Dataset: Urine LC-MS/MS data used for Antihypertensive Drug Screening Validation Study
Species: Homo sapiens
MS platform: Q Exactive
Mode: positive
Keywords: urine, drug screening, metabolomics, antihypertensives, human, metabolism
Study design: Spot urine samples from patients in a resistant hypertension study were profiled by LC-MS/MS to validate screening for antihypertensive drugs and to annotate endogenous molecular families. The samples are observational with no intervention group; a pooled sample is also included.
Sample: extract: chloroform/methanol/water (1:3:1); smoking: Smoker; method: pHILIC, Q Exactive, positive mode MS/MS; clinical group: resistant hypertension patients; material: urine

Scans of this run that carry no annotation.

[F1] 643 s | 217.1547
very strong (>70%): 84.0804, 217.1536. medium (10-30%): 130.0868. weak (<10%): 56.0498, 58.0655, 67.0545, 69.0699, 85.0650, 86.0960, 114.1275, 126.0917, 130.1220, 175.1449, 199.1448.

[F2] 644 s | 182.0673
very strong (>70%): 154.0722. strong (30-70%): 182.0666. medium (10-30%): 86.0347, 108.0445, 126.0769. weak (<10%): 57.0451, 69.0085, 69.0449, 80.0498, 84.0554, 97.0503, 109.0515, 109.0764, 113.0454, 127.0615, 136.0394, 137.0457.

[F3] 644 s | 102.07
very strong (>70%): 61.0397. medium (10-30%): 57.0451. weak (<10%): 58.0654, 60.0447, 74.0964.

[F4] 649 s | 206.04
very strong (>70%): 132.0437, 178.0497. medium (10-30%): 148.0515. weak (<10%): 53.0389, 61.0108, 87.0441, 104.0490, 105.0335, 114.0368, 147.0481, 160.0430.

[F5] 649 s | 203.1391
very strong (>70%): 100.0756. strong (30-70%): 203.1382. medium (10-30%): 126.0916. weak (<10%): 58.0651, 72.0446, 98.0601, 185.1293, 186.1127.

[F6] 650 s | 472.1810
very strong (>70%): 85.0286, 296.1485. medium (10-30%): 107.0488, 472.1791. weak (<10%): 57.0337, 60.0810, 71.0128, 73.0283, 84.0810, 95.0126, 144.1013, 237.0750.

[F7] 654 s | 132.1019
very strong (>70%): 132.1026. medium (10-30%): 58.0652, 59.0731. weak (<10%): 60.0811, 73.0282.

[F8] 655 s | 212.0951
very strong (>70%): 212.0959. medium (10-30%): 58.0653, 123.0110. weak (<10%): 53.0023, 59.0496, 70.0649, 72.0807, 86.0960, 88.0756, 90.0915, 141.0211, 168.0684.

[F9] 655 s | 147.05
very strong (>70%): 64.9275, 123.9648. medium (10-30%): 61.0109. weak (<10%): 73.0105, 87.0441, 105.9534, 119.0163.

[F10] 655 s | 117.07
very strong (>70%): 71.0687. medium (10-30%): 70.0650, 117.0738. weak (<10%): 100.1125.

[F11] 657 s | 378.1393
very strong (>70%): 167.0698. strong (30-70%): 79.0544, 107.0487. medium (10-30%): 53.0389, 121.0644, 135.0438. weak (<10%): 85.0286, 91.0543, 95.0495, 141.0179, 149.0604.

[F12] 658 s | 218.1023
very strong (>70%): 100.0754. medium (10-30%): 55.0547, 69.0702, 82.0653, 84.0810, 100.0394, 154.0866, 172.0959, 182.0812, 200.0915, 218.1023. weak (<10%): 56.0497, 70.0649, 72.0445, 76.0394, 84.0444, 85.0844, 101.0598, 121.0647, 126.0916, 143.0699, 201.1319.

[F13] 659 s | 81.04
very strong (>70%): 54.0343. strong (30-70%): 53.9978. weak (<10%): 77.0513.

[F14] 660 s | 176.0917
very strong (>70%): 176.0918. strong (30-70%): 84.0811, 87.0442, 98.0601, 116.0711, 130.0867, 130.1231. medium (10-30%): 67.0544, 69.0335, 70.0650, 85.0652, 140.0713, 158.0814. weak (<10%): 56.0498, 57.0700, 58.0655, 71.0492, 85.0286, 86.0597, 90.0548, 112.0758, 130.0657.

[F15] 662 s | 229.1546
very strong (>70%): 70.0654. strong (30-70%): 229.1531. medium (10-30%): 142.0865. weak (<10%): 58.0655, 60.0809, 68.0496, 86.0604, 96.0807, 114.0552, 132.0651.

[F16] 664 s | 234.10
very strong (>70%): 187.8826. strong (30-70%): 62.9293, 210.8994. medium (10-30%): 198.0770. weak (<10%): 55.0183, 70.0288, 128.0713, 144.9930, 169.8720, 170.0815, 174.1120, 216.0862.

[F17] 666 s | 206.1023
very strong (>70%): 129.0542. medium (10-30%): 55.0547, 69.0335, 83.0492, 111.0441, 171.0646, 189.0753. weak (<10%): 79.0545, 107.0488, 132.0446, 135.0441, 144.0652, 178.0498.

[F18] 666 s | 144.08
very strong (>70%): 58.0655. strong (30-70%): 59.0730. weak (<10%): 68.0497, 69.0531, 97.0756, 98.0793, 98.0961.

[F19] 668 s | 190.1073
very strong (>70%): 190.1059. strong (30-70%): 87.0437, 98.0596, 126.0909. medium (10-30%): 69.0337, 70.0652, 86.0599, 154.0854. weak (<10%): 56.0494, 71.0490, 81.0336, 82.0652, 84.0437, 101.0704, 104.0705, 108.0805, 129.0543, 130.0572, 134.0802, 142.0866, 144.1128, 172.0965.

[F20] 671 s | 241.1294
very strong (>70%): 124.0866. strong (30-70%): 224.1026. medium (10-30%): 83.0601, 109.0763, 170.0926, 241.1283. weak (<10%): 56.0497, 58.0655, 68.0496, 81.0447, 84.0809, 95.0600, 96.0684, 112.0499, 113.0544, 119.0189, 125.1077, 136.0875, 171.1135, 178.0970, 195.1231, 223.1192.

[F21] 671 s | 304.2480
very strong (>70%): 69.0700, 111.1164. medium (10-30%): 55.0544, 199.1687. weak (<10%): 53.0023, 71.0492, 83.0858, 84.0809.

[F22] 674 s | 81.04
very strong (>70%): 54.0343. strong (30-70%): 53.9978. weak (<10%): 76.8962.

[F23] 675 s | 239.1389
very strong (>70%): 84.0810. strong (30-70%): 110.0597, 239.1373. medium (10-30%): 130.0867. weak (<10%): 56.0499, 67.0545, 194.1188.

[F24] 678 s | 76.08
very strong (>70%): 58.0655. strong (30-70%): 59.0731.

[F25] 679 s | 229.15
very strong (>70%): 70.0649. medium (10-30%): 132.0651. weak (<10%): 68.0496, 86.0596.

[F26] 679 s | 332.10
very strong (>70%): 314.0842. medium (10-30%): 138.0540, 272.0754, 296.0759. weak (<10%): 70.0655, 84.0809, 85.0278, 116.0710, 156.0648, 158.0832, 176.0321, 210.0743, 211.0568, 226.0689, 228.0843, 234.0741, 236.0533, 244.0779, 252.0854, 270.0942.

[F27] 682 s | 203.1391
very strong (>70%): 84.0811. strong (30-70%): 98.0962, 203.1381. medium (10-30%): 70.0651, 130.0867, 143.1187, 161.1279. weak (<10%): 56.0499, 67.0545, 85.0650, 126.0916.

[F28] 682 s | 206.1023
very strong (>70%): 129.0541. strong (30-70%): 111.0441. medium (10-30%): 55.0547, 69.0335, 83.0491, 171.0642, 189.0754. weak (<10%): 79.0544, 107.0488, 135.0433.

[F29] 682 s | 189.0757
very strong (>70%): 129.0542. strong (30-70%): 69.0335, 111.0442. medium (10-30%): 55.0547, 83.0492, 135.0439. weak (<10%): 79.0547, 107.0488, 153.0542, 171.0647.

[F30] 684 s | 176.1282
very strong (>70%): 176.1275. medium (10-30%): 60.0811, 116.1068, 117.0547. weak (<10%): 55.0546, 57.0337, 58.0655, 68.0496, 70.0649, 71.0128, 71.0492, 75.0437, 87.0441, 98.0601, 99.0437, 112.0757, 116.0698, 130.0867, 134.8967, 140.0712, 157.1261, 165.8540.

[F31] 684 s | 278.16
very strong (>70%): 246.0793, 260.1033. strong (30-70%): 61.0108, 133.0320. medium (10-30%): 65.9709, 84.0444, 172.0600, 243.0684.

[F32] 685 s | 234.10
very strong (>70%): 187.8830. strong (30-70%): 62.9294, 210.8995. medium (10-30%): 84.0444. weak (<10%): 65.8810, 67.0570, 75.9885, 130.0502, 144.9930, 169.8720.

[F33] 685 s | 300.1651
very strong (>70%): 151.0622. strong (30-70%): 168.0889. weak (<10%): 53.9788, 82.0398, 85.9152, 89.0595, 108.0431.

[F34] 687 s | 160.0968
very strong (>70%): 125.0599, 142.0865. strong (30-70%): 79.0539, 98.0601, 160.0968. medium (10-30%): 69.0337, 70.0651, 81.0337, 107.0490. weak (<10%): 53.0390, 55.0179, 57.0336, 68.0497, 72.0804, 80.0491, 83.0492, 95.0496, 97.0648, 99.0437, 100.0755, 116.0702, 124.0762.

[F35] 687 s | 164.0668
very strong (>70%): 100.0241, 118.0347. medium (10-30%): 119.0165, 123.0406, 141.0512, 147.0474. weak (<10%): 58.0655, 61.0108, 82.0138, 86.0596, 104.0711, 148.1741.

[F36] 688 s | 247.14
very strong (>70%): 70.0649, 247.1409. medium (10-30%): 74.0238, 82.0652, 84.0446, 84.0810, 90.0546, 100.0753, 114.0553, 116.0710, 124.0867, 175.1184, 188.0910. weak (<10%): 55.0543, 60.0558, 71.0492, 72.0444, 72.0810, 102.0547, 115.0870, 142.0865, 187.1087.

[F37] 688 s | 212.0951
very strong (>70%): 212.0958. medium (10-30%): 58.0652, 123.0109. weak (<10%): 53.0023, 59.0493, 70.0649, 72.0806, 88.0756, 90.0914, 168.0684.

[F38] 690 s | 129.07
very strong (>70%): 84.0810. medium (10-30%): 56.0499. weak (<10%): 83.0599.

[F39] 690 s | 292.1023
very strong (>70%): 121.0281. strong (30-70%): 158.0456, 167.0337, 197.0451, 274.0912. medium (10-30%): 60.0448, 65.0387, 67.0544, 84.0444, 85.0286, 90.0548, 96.0443, 103.0387, 112.0387, 151.0396, 166.0508, 172.0601, 196.0598, 251.1015, 292.1063. weak (<10%): 101.0242, 232.0830.

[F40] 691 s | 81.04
very strong (>70%): 54.0343. medium (10-30%): 53.9977.

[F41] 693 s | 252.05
very strong (>70%): 88.0394, 130.0502. strong (30-70%): 84.0445. medium (10-30%): 56.0499, 98.9839. weak (<10%): 55.0183, 97.0285, 112.0387.

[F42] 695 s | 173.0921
very strong (>70%): 70.0650, 173.0920. strong (30-70%): 109.0644, 114.0553, 127.0871. medium (10-30%): 56.0499, 68.0496, 72.0444, 81.0696, 83.0606, 86.0597, 132.0650, 137.0594. weak (<10%): 55.0182, 67.0544, 79.0545, 82.0652, 84.0809, 109.0763, 111.0442, 112.0870, 155.0710.

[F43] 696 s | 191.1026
very strong (>70%): 84.0445. strong (30-70%): 62.0602, 128.0713, 174.0769. medium (10-30%): 56.0499, 81.0697, 109.0645, 137.0593, 173.0816, 191.1009. weak (<10%): 53.0389, 67.0544, 70.0288, 79.0540, 85.0286, 102.0548, 111.0443, 127.0397, 127.0751, 130.0502, 155.0711, 173.0924.

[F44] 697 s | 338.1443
very strong (>70%): 127.0752. strong (30-70%): 81.0697, 85.0651. weak (<10%): 67.0544, 79.0545, 90.0945, 109.0645, 111.0498, 157.8216, 180.9257, 261.9716, 323.0467.

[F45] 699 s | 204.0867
very strong (>70%): 98.0601, 144.0651. strong (30-70%): 114.0552, 126.0554, 138.0553. medium (10-30%): 55.0184, 68.0497, 70.0650, 84.0445, 96.0442, 186.0760. weak (<10%): 55.0543, 56.0498, 60.0447, 69.0335, 80.0498, 81.0336, 84.0810, 97.0285, 109.0288, 116.0711, 168.0659.

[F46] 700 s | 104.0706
very strong (>70%): 58.0656. strong (30-70%): 57.0337, 86.0596, 104.0711. weak (<10%): 71.0719.

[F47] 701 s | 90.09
very strong (>70%): 72.0811. strong (30-70%): 90.0913. medium (10-30%): 70.0650. weak (<10%): 56.0498.

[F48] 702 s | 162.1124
very strong (>70%): 85.0651, 162.1119. strong (30-70%): 67.0545, 116.1067. medium (10-30%): 57.0702. weak (<10%): 53.0023, 57.0336, 65.0386, 70.0649, 71.0492, 95.0486, 98.0961.

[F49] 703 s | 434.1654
very strong (>70%): 223.0967. strong (30-70%): 103.0545, 131.0489. medium (10-30%): 137.0593, 163.0750, 205.0851. weak (<10%): 85.0285, 95.0124, 115.0542, 122.0357, 141.0178, 145.0642.

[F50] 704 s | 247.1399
very strong (>70%): 70.0651, 247.1409. medium (10-30%): 116.0710, 124.0867, 175.1186, 188.0910. weak (<10%): 60.0559, 71.0493, 72.0804, 74.0233, 84.0802, 86.0596, 90.0547, 112.0870, 113.0704, 115.0861, 130.0966, 187.1080, 202.0713, 206.0721, 229.1302, 230.1137.

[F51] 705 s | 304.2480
very strong (>70%): 69.0700, 111.1164. medium (10-30%): 55.0547, 199.1685. weak (<10%): 53.0023, 83.0858, 84.0444, 241.0821.

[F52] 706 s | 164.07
very strong (>70%): 100.0242, 118.0348. medium (10-30%): 123.0404. weak (<10%): 60.0447, 71.0492, 77.0083, 80.0491, 82.0138, 82.0652, 119.0165, 129.0543, 141.0512, 146.0804, 147.0481, 149.1472.

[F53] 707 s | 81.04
very strong (>70%): 54.0342. medium (10-30%): 53.9977. weak (<10%): 70.0655, 74.0964.

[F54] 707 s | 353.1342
very strong (>70%): 177.1022. medium (10-30%): 80.0498, 118.0652. weak (<10%): 58.0290, 73.0282, 85.0286, 98.0601, 120.0802, 146.0600.

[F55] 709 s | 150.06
very strong (>70%): 105.0007. strong (30-70%): 133.0318. medium (10-30%): 58.9953. weak (<10%): 61.0108, 62.9899, 73.0282, 77.0057, 86.0604, 94.0649, 122.0600.

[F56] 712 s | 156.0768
very strong (>70%): 96.0558. strong (30-70%): 110.0717, 138.0662. medium (10-30%): 156.0775. weak (<10%): 69.0450, 83.0606, 93.0445.

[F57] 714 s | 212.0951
very strong (>70%): 212.0960. medium (10-30%): 58.0652, 72.0807, 123.0110. weak (<10%): 53.0023, 59.0494, 70.0649, 88.0755, 90.0914, 141.0211, 166.0528, 168.0684.

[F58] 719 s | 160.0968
very strong (>70%): 98.0602, 160.0967. medium (10-30%): 142.0865. weak (<10%): 55.0544, 56.0497, 68.0496, 70.0652, 72.0804, 79.0539, 80.0491, 81.0697, 83.0491, 100.0755, 101.0598, 125.0599.

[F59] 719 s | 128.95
very strong (>70%): 83.0606. medium (10-30%): 56.0498, 84.0809.

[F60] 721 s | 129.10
very strong (>70%): 83.0606. medium (10-30%): 56.0498. weak (<10%): 84.0809.

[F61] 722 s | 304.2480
very strong (>70%): 69.0700, 111.1164. medium (10-30%): 55.0544, 199.1688. weak (<10%): 53.0024, 70.0649, 83.0851, 263.0724.

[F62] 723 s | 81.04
very strong (>70%): 54.0343. strong (30-70%): 53.9978.

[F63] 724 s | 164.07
very strong (>70%): 100.0241. strong (30-70%): 118.0348. medium (10-30%): 123.0404. weak (<10%): 61.0108, 82.0138, 141.0512, 147.0481.
